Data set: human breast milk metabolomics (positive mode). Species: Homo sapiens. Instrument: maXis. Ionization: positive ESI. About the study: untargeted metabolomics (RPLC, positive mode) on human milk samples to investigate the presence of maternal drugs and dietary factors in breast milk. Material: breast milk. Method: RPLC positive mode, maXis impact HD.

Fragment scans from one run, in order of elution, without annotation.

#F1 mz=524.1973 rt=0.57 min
strong (>30%): 165.055 182.081 136.076
medium (5-30%): 123.044 119.049 137.079 166.058 183.085
weak (<5%): 180.053 147.046 163.062 168.061

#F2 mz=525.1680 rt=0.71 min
strong (>30%): 182.069 163.060 145.050
medium (5-30%): 85.029 97.029 115.041 91.042 127.039 365.101 183.053 167.058 148.942 261.033 92.040 109.027 281.092 146.050 325.112

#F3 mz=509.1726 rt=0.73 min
strong (>30%): 167.057 163.061
medium (5-30%): 365.109 85.029 91.041 186.075 188.054 166.088 267.106 145.051 85.049 138.057 163.031 75.000 366.105 146.050 222.129 253.012

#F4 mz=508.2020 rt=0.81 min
strong (>30%): 365.110 120.080
medium (5-30%): 163.066 321.056 110.069 153.071 166.094 241.114 127.038 243.072 263.067 366.114 216.143 145.052 103.060 155.077 181.054 459.911

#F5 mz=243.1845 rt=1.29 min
strong (>30%): 102.092 123.116
medium (5-30%): 128.105 84.083 81.072 95.088 85.065 103.094 124.122 93.073 101.026 186.942 96.098 125.023 70.079 188.921 79.052 241.134

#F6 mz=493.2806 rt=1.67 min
strong (>30%): 188.071
medium (5-30%): 189.076 146.061 190.078 247.142 144.080 188.045 147.068 334.006 282.948 323.912 346.854 170.062 175.947 206.921 269.121 197.132 191.177

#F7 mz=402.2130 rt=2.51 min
strong (>30%): 202.109 145.049
medium (5-30%): 203.111 123.118 81.068 101.022 402.211 162.080
weak (<5%): 228.120 124.120 284.193 110.104 99.046 150.975 120.072 102.878 254.871

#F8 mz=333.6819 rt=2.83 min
strong (>30%): 110.071 252.112 207.089
medium (5-30%): 235.082 118.085 166.088 149.062 270.123 253.106 224.113 286.130 280.169 190.061 179.098 105.035 165.081 332.148 192.990

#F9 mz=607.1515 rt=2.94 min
strong (>30%): 301.073
medium (5-30%): 302.075 329.067 226.031
weak (<5%): 303.073 330.075

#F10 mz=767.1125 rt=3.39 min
strong (>30%): 183.151 512.295 340.193 199.070 696.385 217.083 339.686
medium (5-30%): 211.143 184.154 136.078 175.117 225.173 398.252 102.056 331.168 694.289 326.190 482.745

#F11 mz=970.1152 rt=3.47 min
strong (>30%): 133.061 613.292 303.110 183.149 321.122 512.294 211.144 264.102 785.344 556.261 653.791 482.223 555.758 104.051 436.174 172.073 299.139 613.795

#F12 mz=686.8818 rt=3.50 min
strong (>30%): 230.114 119.082 183.149 195.076 282.182 211.145
medium (5-30%): 110.071 252.109 365.207 202.119 666.357 519.271 572.328 478.299 308.183 334.189 212.102 448.228

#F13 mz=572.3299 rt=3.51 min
strong (>30%): 183.148 252.111 211.144 365.207 110.072
medium (5-30%): 270.119 308.182 365.710 415.253 529.298 282.181 420.236 184.150 380.172 478.296 519.260 212.149 159.112

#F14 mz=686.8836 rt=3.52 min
strong (>30%): 119.081 183.149 230.114 211.144 110.071 282.182 195.077 252.109 365.208
medium (5-30%): 448.227 205.120 413.732 379.171 178.052 456.278 415.257 202.120 308.182

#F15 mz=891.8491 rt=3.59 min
strong (>30%): 272.173
medium (5-30%): 273.176 226.121 115.086 198.125 175.122 339.200 548.615 141.065 116.078 397.209 828.108 244.136 242.165 628.876 155.079 169.094 225.104

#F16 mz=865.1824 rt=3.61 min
strong (>30%): 215.141 183.150 298.178 211.144
medium (5-30%): 313.152 104.055 185.095 295.139 413.223 441.212 556.279 504.270 136.067 186.084 703.963 189.096 308.138 129.067

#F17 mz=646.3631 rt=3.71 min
strong (>30%): 171.150 226.119 199.143 227.103 169.133 197.128 340.187 215.140 198.127
medium (5-30%): 226.155 115.085 129.104 199.109 312.229 310.209 508.350 147.113 173.126

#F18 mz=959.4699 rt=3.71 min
strong (>30%): 286.176
medium (5-30%): 183.149 211.145 287.182 189.125 385.246 858.904 212.146 171.111
weak (<5%): 858.410 288.182 129.067 859.403 284.161 902.424 386.256

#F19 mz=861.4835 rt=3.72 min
strong (>30%): 199.144 171.149 226.121 169.133 409.284
medium (5-30%): 115.085 86.097 312.230 136.078 186.074 198.120 201.124 340.195 357.218 412.221 197.128 227.121 211.148

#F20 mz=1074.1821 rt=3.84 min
strong (>30%): 286.176
medium (5-30%): 211.144 183.151 287.180 385.247 212.149 185.163 512.211 244.089 839.698
weak (<5%): 846.737 188.973 274.825 592.238 387.179 529.266 186.088 366.140

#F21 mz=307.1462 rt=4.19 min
strong (>30%): 209.072 191.062
medium (5-30%): 173.049 171.015 210.074 157.000 137.010 155.040 108.050 307.147 131.008 95.056 99.043 145.052 180.143 198.977 143.131 115.092

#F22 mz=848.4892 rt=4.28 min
strong (>30%): 570.292 333.061 619.821 620.325 521.253 520.752 231.171 199.180 676.866 185.165 620.816 570.794 556.295 676.364 313.189 525.264 355.038
medium (5-30%): 213.159

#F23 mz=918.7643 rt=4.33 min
strong (>30%): 169.133 280.165 313.187 282.178 230.115 200.103 199.180 456.271 426.269 478.301 172.105 862.478 205.120 136.075 729.404 448.235 197.130 409.243

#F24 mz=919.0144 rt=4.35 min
strong (>30%): 200.102 426.266 313.187 197.129 86.097 211.144 136.077 243.109 198.122 118.087 863.482 101.071 379.169 409.245 183.075 280.163 862.469 205.119

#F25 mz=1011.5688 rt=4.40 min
strong (>30%): 226.120 268.165 367.231 566.329 169.136 776.460 115.087 169.098 480.323 197.132 205.098 453.244 410.239 889.548
medium (5-30%): 211.142 621.862 340.159 199.144

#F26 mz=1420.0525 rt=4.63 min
strong (>30%): 310.213 183.149 213.160 185.165 211.142 354.178 453.240 423.297 311.217 552.320 1143.643 138.054 395.302
medium (5-30%): 186.077 226.118 169.137 415.265 411.231

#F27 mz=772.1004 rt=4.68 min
strong (>30%): 229.155 226.122 230.162
medium (5-30%): 339.198 211.149 129.101 136.074 235.109 183.153 488.219 323.128 640.419 701.376 340.161 102.057 199.123 266.145 318.223

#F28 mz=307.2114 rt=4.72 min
strong (>30%): 171.015 137.009 153.007
medium (5-30%): 155.019 121.014 97.104 105.039 201.008 199.155 109.101 204.035 92.055 123.116 138.008 173.991 249.135 292.316 149.018

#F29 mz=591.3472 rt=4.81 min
strong (>30%): 278.191
medium (5-30%): 279.194 233.134
weak (<5%): 117.071 191.086

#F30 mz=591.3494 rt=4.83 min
strong (>30%): 278.191
medium (5-30%): 279.194 233.133 117.071 234.136
weak (<5%): 280.196

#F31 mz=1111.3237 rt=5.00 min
strong (>30%): 226.118 138.055 183.151 436.252 110.072
medium (5-30%): 136.079 204.088 226.159 217.133 323.177 242.189 377.223 598.305 468.219 341.212 1059.644 211.144 120.080

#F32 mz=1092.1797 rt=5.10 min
strong (>30%): 226.120 323.169 436.255 183.150 399.222 286.141 101.072 381.210
medium (5-30%): 268.130 624.374 198.123 257.122 205.122 211.145 511.288 470.243 583.323 136.075

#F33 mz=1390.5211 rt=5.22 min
strong (>30%): 1364.730 1363.730 736.366 183.149 410.239 367.236 465.214 226.119 473.243 211.145 344.193 578.298 244.166 1285.703 169.096 453.245 579.297 584.311

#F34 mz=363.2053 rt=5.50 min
strong (>30%): 237.101 219.089
medium (5-30%): 201.080 255.114 183.070 238.110 220.093 184.076 279.119 215.145 182.983 203.054 103.009 79.056 81.003 239.116 178.105 97.067

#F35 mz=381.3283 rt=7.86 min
strong (>30%): 381.329 129.048 145.042
medium (5-30%): 365.306 363.316 111.037 95.009 127.033 347.283 345.278 112.038 165.083 284.283 114.024 98.984 125.000 175.036 177.085

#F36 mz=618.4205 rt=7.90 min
strong (>30%): 540.001 455.986 558.011 415.967 477.993 291.231 540.066 432.920 447.266 588.340 207.135 368.898 119.084 359.170 149.131 397.304 125.989 246.923

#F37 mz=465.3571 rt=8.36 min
strong (>30%): 465.356
medium (5-30%): 171.141 353.230
weak (<5%): 337.171 177.100 296.239 89.057 359.225 248.164 131.005 255.088 140.991 449.533 179.142 434.301 103.016 262.871 155.105

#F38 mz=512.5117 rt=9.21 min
strong (>30%): 256.269 283.269 512.511 284.272
medium (5-30%): 257.273 284.301 274.276 228.242 102.079 171.151 189.166 106.089 134.982 388.381 283.147 169.092 311.170 312.342

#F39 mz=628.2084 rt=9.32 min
strong (>30%): 355.078 285.016 299.068 223.069 356.079 359.034 225.048
medium (5-30%): 371.106 301.066 300.071 226.049 341.029 357.076 286.013 149.050 207.041 268.984 224.068

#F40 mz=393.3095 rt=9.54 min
strong (>30%): 149.028 393.309
medium (5-30%): 184.078 150.034 228.903 80.950 281.181 172.095 259.105 163.069 71.036 219.133 285.245 109.109 197.143 170.997 185.079 241.137

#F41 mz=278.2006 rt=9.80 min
strong (>30%): 149.031
medium (5-30%): 191.092 219.071 155.096 218.118 121.036 93.036 109.109 128.068 105.076 117.078 276.284 87.051 122.049 158.000 172.105 205.121 205.168

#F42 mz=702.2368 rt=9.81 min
strong (>30%): 355.083 223.072 299.074 285.019 356.084 225.050 359.042
medium (5-30%): 429.104 300.074 357.080 281.059 360.041 342.031 431.104 373.117 167.063 445.130 224.074

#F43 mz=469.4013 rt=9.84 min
strong (>30%): 469.399
medium (5-30%): 172.104 101.077 281.124 188.062 109.109 149.141 107.986 242.922 270.325 153.095 163.038 212.098 215.144 233.233 381.342 191.032 101.061

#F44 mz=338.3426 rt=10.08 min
strong (>30%): 338.344
medium (5-30%): 164.150 93.071 85.027 111.120 139.106 167.084 142.120 149.129 176.122 159.133 285.297 133.022 280.190 95.082 232.098 292.126 336.223

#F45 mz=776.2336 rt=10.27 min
strong (>30%): 299.064 355.071 285.011 359.028 167.058 356.071 445.119 415.033
medium (5-30%): 359.060 223.068 371.100 266.997 225.044 224.061 341.013 357.070 429.087 138.067

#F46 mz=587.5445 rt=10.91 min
strong (>30%): 587.546
medium (5-30%): 87.044 585.475 131.032 177.112 213.019 283.258 555.832 136.121 315.117 515.391 226.945 585.540 264.988 200.931 255.157 415.047 349.167

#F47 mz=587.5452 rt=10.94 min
strong (>30%): 587.545
medium (5-30%): 585.472 118.995 144.136 255.210 179.119 193.016 449.060 316.183 171.100 328.239 568.963 133.097 241.221 331.181 406.228 140.954 441.260

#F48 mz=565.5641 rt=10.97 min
strong (>30%): 310.310 282.280 281.295 283.284
medium (5-30%): 327.333 309.329 328.337 311.317 562.376 284.309 372.335 294.939 327.031 137.059 299.306 175.123 270.080 158.970

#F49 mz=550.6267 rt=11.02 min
strong (>30%): 550.629
medium (5-30%): 547.350 480.310 163.071 298.342 211.094 440.190 334.152 298.099 81.084 317.143 336.186 547.420 508.188 465.264 548.495 88.896 311.136

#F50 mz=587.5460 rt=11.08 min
strong (>30%): 587.547
medium (5-30%): 585.484 291.207 131.043 247.155 323.135 175.109 184.977 506.552 541.488 549.331 165.001 443.192 530.299 179.107 215.028 315.187 392.016

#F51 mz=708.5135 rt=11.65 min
strong (>30%): 495.266 607.393 551.329 663.456 608.392 552.334 664.456 496.274 439.202
medium (5-30%): 609.398 553.331 383.136 706.459 606.157 708.512 440.205 551.022 606.671

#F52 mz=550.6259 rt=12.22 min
strong (>30%): 550.626
medium (5-30%): 317.184 270.079 213.016 346.994 251.130 532.288 184.975 337.984 373.332 415.289 173.077 249.153 413.169 175.075 193.080 284.283 163.000

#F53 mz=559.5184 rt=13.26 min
strong (>30%): 559.517
medium (5-30%): 557.436 148.978 177.011 209.189 233.192 172.092 197.084 237.119 495.252 120.990 201.050 202.889 470.332 184.980 354.087 453.394 207.201

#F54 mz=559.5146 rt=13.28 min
strong (>30%): 559.513
medium (5-30%): 400.471 375.247 555.876 353.058 241.101 457.269 139.114 515.314 205.088 513.469 348.401
weak (<5%): 167.157 543.345 422.211 166.026 296.168 149.984

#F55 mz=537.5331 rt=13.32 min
strong (>30%): 282.279
medium (5-30%): 535.319 283.288 299.299 284.288 155.966 218.957 199.053 459.666 263.043 300.308 278.984 280.154 111.042 154.969 301.128 179.143 281.301

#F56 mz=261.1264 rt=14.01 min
strong (>30%): 261.125
medium (5-30%): 147.079 121.062 149.121 91.005 189.088 101.046 196.974 174.061 163.058 259.104 207.117 149.055 167.075 259.199 115.073 128.987 147.099
